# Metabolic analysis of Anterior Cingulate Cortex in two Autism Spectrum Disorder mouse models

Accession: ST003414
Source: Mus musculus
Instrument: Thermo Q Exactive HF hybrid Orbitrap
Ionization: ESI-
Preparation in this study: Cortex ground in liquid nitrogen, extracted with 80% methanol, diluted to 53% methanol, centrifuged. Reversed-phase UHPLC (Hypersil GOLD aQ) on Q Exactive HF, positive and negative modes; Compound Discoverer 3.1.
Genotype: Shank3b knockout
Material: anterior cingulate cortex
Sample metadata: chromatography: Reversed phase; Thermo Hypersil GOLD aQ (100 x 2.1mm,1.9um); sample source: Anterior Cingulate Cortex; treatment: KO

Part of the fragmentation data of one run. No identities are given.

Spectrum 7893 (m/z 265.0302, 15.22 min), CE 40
ProductMz | relative abundance
:-: | :-:
96.960 | 21
131.014 | 17
133.010 | 100
221.025 | 20
265.032 | 20

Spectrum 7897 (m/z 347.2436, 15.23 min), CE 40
ProductMz | relative abundance
:-: | :-:
59.014 | 100
101.141 | 30
214.965 | 26
237.286 | 26
302.306 | 73

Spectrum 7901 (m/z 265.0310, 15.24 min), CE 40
ProductMz | relative abundance
:-: | :-:
76.929 | 9
96.960 | 21
119.982 | 9
131.014 | 11
133.010 | 100
194.217 | 12
221.024 | 24
239.749 | 9
249.092 | 11
265.032 | 30

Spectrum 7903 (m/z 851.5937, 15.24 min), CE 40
ProductMz | relative abundance
:-: | :-:
60.092 | 21
302.279 | 35
363.151 | 25
437.166 | 23
574.726 | 20
591.338 | 29
607.374 | 100
851.596 | 54

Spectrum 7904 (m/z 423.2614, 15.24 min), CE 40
ProductMz | relative abundance
:-: | :-:
59.014 | 97
131.089 | 63
143.855 | 59
403.230 | 100
403.764 | 68

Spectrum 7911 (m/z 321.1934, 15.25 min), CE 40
ProductMz | relative abundance
:-: | :-:
76.970 | 38
94.981 | 6
96.961 | 3
150.989 | 9
239.303 | 3
287.150 | 6
303.182 | 42
305.162 | 5
321.193 | 100

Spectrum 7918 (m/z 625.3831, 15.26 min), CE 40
ProductMz | relative abundance
:-: | :-:
210.956 | 7
363.150 | 33
365.128 | 8
381.160 | 100
609.349 | 3
625.383 | 22

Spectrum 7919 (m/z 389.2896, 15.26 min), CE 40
ProductMz | relative abundance
:-: | :-:
105.018 | 73
116.929 | 13
118.926 | 12
142.108 | 9
144.033 | 13
145.030 | 100
203.099 | 9
283.266 | 48
302.273 | 12
302.306 | 12

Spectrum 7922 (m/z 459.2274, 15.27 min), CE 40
ProductMz | relative abundance
:-: | :-:
54.995 | 8
59.014 | 60
89.926 | 9
214.916 | 20
283.265 | 100
302.289 | 32
441.129 | 11
459.230 | 84

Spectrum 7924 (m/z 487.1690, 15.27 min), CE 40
ProductMz | relative abundance
:-: | :-:
54.979 | 9
63.919 | 8
73.085 | 10
83.879 | 9
129.926 | 11
130.018 | 14
131.014 | 10
423.118 | 18
455.145 | 15
487.167 | 100

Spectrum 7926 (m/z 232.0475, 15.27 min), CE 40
ProductMz | relative abundance
:-: | :-:
59.014 | 43
142.925 | 25
143.926 | 31
232.047 | 100

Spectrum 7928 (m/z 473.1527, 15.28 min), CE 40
ProductMz | relative abundance
:-: | :-:
130.075 | 6
228.931 | 19
270.923 | 10
302.296 | 26
423.117 | 17
441.123 | 9
455.142 | 14
459.136 | 10
473.153 | 100

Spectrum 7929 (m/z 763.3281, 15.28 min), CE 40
ProductMz | relative abundance
:-: | :-:
149.137 | 9
274.882 | 100
302.275 | 11
302.308 | 21
501.093 | 34
519.103 | 26
587.304 | 12

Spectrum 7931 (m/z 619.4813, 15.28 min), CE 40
ProductMz | relative abundance
:-: | :-:
51.022 | 6
60.054 | 7
172.954 | 7
237.190 | 7
283.265 | 100
302.279 | 16
504.896 | 8

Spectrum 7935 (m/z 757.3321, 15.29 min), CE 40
ProductMz | relative abundance
:-: | :-:
85.900 | 15
115.921 | 100
130.945 | 30
143.870 | 13
197.987 | 15
210.201 | 15
283.270 | 14
302.268 | 29
302.308 | 40
305.374 | 12
390.886 | 13
471.911 | 19

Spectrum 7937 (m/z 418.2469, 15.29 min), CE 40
ProductMz | relative abundance
:-: | :-:
174.023 | 96
179.976 | 85
223.947 | 99
305.333 | 90
334.925 | 100
384.396 | 93

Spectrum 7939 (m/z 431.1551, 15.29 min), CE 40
ProductMz | relative abundance
:-: | :-:
59.014 | 25
85.099 | 11
94.123 | 12
99.926 | 13
116.929 | 100
142.925 | 88
160.936 | 70
283.267 | 52
302.270 | 26
302.309 | 23
343.140 | 21
387.149 | 35
431.154 | 41

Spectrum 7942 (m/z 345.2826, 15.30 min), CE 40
ProductMz | relative abundance
:-: | :-:
68.940 | 38
99.894 | 37
142.925 | 44
252.095 | 35
302.276 | 100
312.758 | 38
345.281 | 57

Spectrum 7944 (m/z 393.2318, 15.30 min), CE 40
ProductMz | relative abundance
:-: | :-:
68.052 | 3
75.019 | 4
87.009 | 6
149.010 | 69
167.020 | 10
223.030 | 5
267.220 | 5
302.306 | 15
303.182 | 37
361.208 | 6
377.205 | 5
379.216 | 14
393.232 | 100

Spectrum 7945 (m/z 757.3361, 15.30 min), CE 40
ProductMz | relative abundance
:-: | :-:
95.902 | 13
115.921 | 100
130.945 | 44
247.794 | 15
283.265 | 22
302.282 | 40
500.870 | 14

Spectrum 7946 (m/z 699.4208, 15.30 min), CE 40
ProductMz | relative abundance
:-: | :-:
75.923 | 37
94.934 | 33
191.995 | 31
224.257 | 30
284.939 | 33
295.076 | 32
378.257 | 34
395.178 | 100
411.929 | 34
455.140 | 78
639.391 | 37

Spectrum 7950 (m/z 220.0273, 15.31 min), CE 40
ProductMz | relative abundance
:-: | :-:
88.006 | 6
89.003 | 6
98.889 | 3
108.998 | 3
117.929 | 3
143.925 | 3
184.111 | 3
220.027 | 100

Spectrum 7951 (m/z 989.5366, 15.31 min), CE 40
ProductMz | relative abundance
:-: | :-:
302.284 | 37
501.094 | 100
727.301 | 33
745.309 | 23

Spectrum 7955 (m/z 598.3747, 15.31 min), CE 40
ProductMz | relative abundance
:-: | :-:
55.943 | 42
59.990 | 46
187.023 | 50
263.122 | 42
276.869 | 42
283.264 | 85
302.290 | 61
341.655 | 44
359.318 | 48
437.265 | 100

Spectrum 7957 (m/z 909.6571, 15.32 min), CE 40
ProductMz | relative abundance
:-: | :-:
85.940 | 5
134.894 | 6
151.028 | 6
283.264 | 12
284.268 | 6
285.015 | 7
302.294 | 17
363.148 | 37
381.109 | 10
381.160 | 100
510.143 | 6
625.278 | 6
625.384 | 75

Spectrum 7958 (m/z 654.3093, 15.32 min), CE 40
ProductMz | relative abundance
:-: | :-:
93.080 | 5
100.934 | 6
115.921 | 100
130.944 | 58
172.959 | 5
302.310 | 8
349.938 | 5
379.943 | 5
407.908 | 5

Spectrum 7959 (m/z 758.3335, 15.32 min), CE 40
ProductMz | relative abundance
:-: | :-:
111.095 | 23
115.921 | 100
130.944 | 37
240.961 | 21
304.736 | 27
437.278 | 23
457.726 | 23
520.173 | 23
526.534 | 21

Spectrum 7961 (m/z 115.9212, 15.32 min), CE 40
ProductMz | relative abundance
:-: | :-:
99.926 | 41
100.926 | 1
115.921 | 100

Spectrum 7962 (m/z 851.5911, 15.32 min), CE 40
ProductMz | relative abundance
:-: | :-:
221.011 | 24
331.688 | 23
363.146 | 30
389.142 | 27
437.168 | 25
607.371 | 100
851.590 | 69

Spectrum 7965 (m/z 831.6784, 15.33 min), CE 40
ProductMz | relative abundance
:-: | :-:
283.265 | 100
302.289 | 4
547.398 | 2

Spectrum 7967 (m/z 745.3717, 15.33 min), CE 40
ProductMz | relative abundance
:-: | :-:
78.959 | 17
88.097 | 17
153.080 | 17
156.010 | 15
281.249 | 57
282.253 | 36
283.262 | 23
284.269 | 23
302.297 | 33
501.089 | 56
685.346 | 100

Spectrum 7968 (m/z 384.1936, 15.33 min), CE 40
ProductMz | relative abundance
:-: | :-:
59.014 | 16
99.926 | 49
100.926 | 32
115.921 | 24
116.921 | 12
116.929 | 76
117.929 | 38
178.027 | 7
197.181 | 8
302.306 | 26
348.196 | 6
384.193 | 100

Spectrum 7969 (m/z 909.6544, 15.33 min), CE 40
ProductMz | relative abundance
:-: | :-:
165.816 | 10
172.966 | 11
283.266 | 21
302.286 | 38
363.150 | 44
381.161 | 100
493.592 | 11
625.382 | 99
734.308 | 11
766.619 | 11

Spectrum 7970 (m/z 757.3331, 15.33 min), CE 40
ProductMz | relative abundance
:-: | :-:
74.884 | 11
115.921 | 100
130.944 | 42
157.957 | 12
258.193 | 13
580.463 | 13

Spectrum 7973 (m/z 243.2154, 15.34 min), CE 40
ProductMz | relative abundance
:-: | :-:
140.929 | 2
141.929 | 17
142.925 | 31
227.184 | 9
243.215 | 100

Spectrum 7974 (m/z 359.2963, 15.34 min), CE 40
ProductMz | relative abundance
:-: | :-:
97.077 | 1
359.297 | 100

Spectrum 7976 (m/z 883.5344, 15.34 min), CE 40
ProductMz | relative abundance
:-: | :-:
78.959 | 81
109.068 | 22
132.113 | 30
152.996 | 32
241.012 | 27
281.247 | 27
290.142 | 25
302.292 | 100
373.121 | 29
789.875 | 31
883.525 | 78

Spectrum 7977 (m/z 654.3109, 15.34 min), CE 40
ProductMz | relative abundance
:-: | :-:
58.944 | 6
72.005 | 6
115.921 | 100
130.945 | 53
250.986 | 6
302.272 | 16
302.314 | 13
410.190 | 7
419.861 | 7
495.293 | 6

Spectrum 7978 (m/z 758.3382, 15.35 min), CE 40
ProductMz | relative abundance
:-: | :-:
115.921 | 100
125.034 | 23
130.944 | 36
281.251 | 29
302.281 | 71
302.317 | 30

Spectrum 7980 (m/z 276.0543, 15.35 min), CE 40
ProductMz | relative abundance
:-: | :-:
105.956 | 22
130.018 | 59
131.015 | 100
145.030 | 37
148.925 | 22
149.134 | 26
155.966 | 25
232.047 | 24

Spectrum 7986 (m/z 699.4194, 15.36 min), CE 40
ProductMz | relative abundance
:-: | :-:
78.959 | 32
101.065 | 36
105.879 | 41
166.819 | 35
194.963 | 43
243.751 | 40
302.274 | 85
302.314 | 75
395.178 | 100
423.118 | 99
455.144 | 88
639.397 | 59

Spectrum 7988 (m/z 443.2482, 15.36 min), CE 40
ProductMz | relative abundance
:-: | :-:
66.093 | 14
175.186 | 15
177.902 | 20
302.277 | 23
302.311 | 27
359.155 | 100
427.214 | 57
443.245 | 53

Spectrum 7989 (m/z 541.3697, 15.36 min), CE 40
ProductMz | relative abundance
:-: | :-:
146.083 | 38
259.113 | 28
277.123 | 45
281.250 | 49
302.292 | 100
364.899 | 27

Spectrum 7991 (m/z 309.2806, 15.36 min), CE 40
ProductMz | relative abundance
:-: | :-:
77.319 | 1
309.280 | 100

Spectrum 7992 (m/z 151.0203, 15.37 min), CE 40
ProductMz | relative abundance
:-: | :-:
53.953 | 5
118.900 | 22
131.014 | 100
132.013 | 37
136.017 | 11
149.132 | 7
151.023 | 6

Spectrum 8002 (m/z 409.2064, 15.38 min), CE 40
ProductMz | relative abundance
:-: | :-:
61.942 | 11
65.006 | 9
73.077 | 10
78.959 | 12
99.926 | 53
115.921 | 35
116.929 | 100
152.996 | 18
172.959 | 11
205.226 | 11
206.210 | 11
302.301 | 35
308.872 | 12
400.770 | 13
409.207 | 93

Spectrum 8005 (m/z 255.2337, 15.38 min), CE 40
ProductMz | relative abundance
:-: | :-:
63.808 | 1
255.234 | 100

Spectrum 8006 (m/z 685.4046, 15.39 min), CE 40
ProductMz | relative abundance
:-: | :-:
130.006 | 3
210.956 | 4
264.232 | 3
270.925 | 3
363.151 | 32
365.128 | 8
381.160 | 100
423.114 | 6
425.101 | 3
441.124 | 7
459.138 | 5
625.382 | 60

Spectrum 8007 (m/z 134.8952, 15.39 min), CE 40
ProductMz | relative abundance
:-: | :-:
99.926 | 7
134.895 | 100

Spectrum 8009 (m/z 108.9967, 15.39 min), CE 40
ProductMz | relative abundance
:-: | :-:
59.032 | 4
60.975 | 6
76.970 | 100
90.986 | 8
94.981 | 22
108.997 | 31

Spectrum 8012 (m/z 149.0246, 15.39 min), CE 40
ProductMz | relative abundance
:-: | :-:
51.083 | 100
106.592 | 92
